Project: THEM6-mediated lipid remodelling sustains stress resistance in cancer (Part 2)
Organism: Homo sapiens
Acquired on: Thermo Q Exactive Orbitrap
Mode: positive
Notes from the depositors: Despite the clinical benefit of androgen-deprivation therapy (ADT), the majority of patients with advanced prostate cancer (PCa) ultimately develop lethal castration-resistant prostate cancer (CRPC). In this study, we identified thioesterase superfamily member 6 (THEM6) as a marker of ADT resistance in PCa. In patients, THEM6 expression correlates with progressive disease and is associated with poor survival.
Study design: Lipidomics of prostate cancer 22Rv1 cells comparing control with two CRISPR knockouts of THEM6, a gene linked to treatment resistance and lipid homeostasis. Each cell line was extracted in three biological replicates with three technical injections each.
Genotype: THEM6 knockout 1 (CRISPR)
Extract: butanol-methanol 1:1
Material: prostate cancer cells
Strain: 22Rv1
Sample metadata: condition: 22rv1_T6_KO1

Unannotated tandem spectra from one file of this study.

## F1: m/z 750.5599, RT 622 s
{"productMz": [88.1122], "y": [100.00]}

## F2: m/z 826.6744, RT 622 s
{"productMz": [264.2683, 184.0736, 628.6063, 252.2685, 616.6022, 282.2797, 646.6084, 155.0024, 586.2607, 216.0168], "y": [100.00, 46.19, 45.73, 10.35, 7.81, 7.50, 7.40, 5.18, 4.52, 4.45]}

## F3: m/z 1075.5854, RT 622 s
{"productMz": [776.5941, 652.6025, 835.6711, 86.0965], "y": [100.00, 98.44, 87.74, 12.93]}

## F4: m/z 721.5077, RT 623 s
{"productMz": [59.0608, 553.8121, 175.1317, 91.9339, 202.8886, 63.9967, 65.9254, 57.9485], "y": [100.00, 6.95, 6.87, 6.73, 6.47, 5.43, 5.19, 5.15]}

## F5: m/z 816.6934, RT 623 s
{"productMz": [184.0734, 185.0769, 186.0778, 86.0965], "y": [100.00, 9.64, 5.79, 2.31]}

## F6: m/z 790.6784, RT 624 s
{"productMz": [184.0735, 185.0771, 186.0780], "y": [100.00, 6.27, 3.99]}

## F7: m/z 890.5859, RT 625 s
{"productMz": [803.5533, 890.5856, 768.1081, 586.5872, 668.5968, 254.2857, 462.1190, 540.8909, 656.7712, 231.8606], "y": [100.00, 16.04, 14.07, 12.52, 11.90, 11.66, 11.49, 11.47, 10.78, 10.15]}

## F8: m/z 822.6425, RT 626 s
{"productMz": [822.6437, 171.8986, 121.9631, 146.0640, 84.0783, 66.9517, 62.9201], "y": [100.00, 3.52, 3.08, 2.88, 2.83, 2.64, 2.44]}

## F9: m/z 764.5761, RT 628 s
{"productMz": [102.1278, 142.9486, 87.0575, 383.8307], "y": [100.00, 20.59, 5.58, 5.45]}

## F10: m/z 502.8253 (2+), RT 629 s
{"productMz": [386.8369, 404.8481, 284.8888, 88.1122, 164.9300, 266.8788, 368.8256, 306.8705, 91.3742, 709.5754], "y": [100.00, 86.67, 57.13, 37.30, 28.12, 20.45, 20.41, 11.13, 5.26, 2.76]}

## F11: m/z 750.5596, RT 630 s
{"productMz": [88.1122], "y": [100.00]}

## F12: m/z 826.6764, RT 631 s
{"productMz": [262.2524, 628.5994, 184.0737, 264.2686, 646.6068, 250.2525, 88.1122, 497.0511, 333.2618, 255.8155], "y": [100.00, 54.74, 48.10, 15.83, 15.75, 14.53, 9.95, 9.45, 8.20, 7.95]}
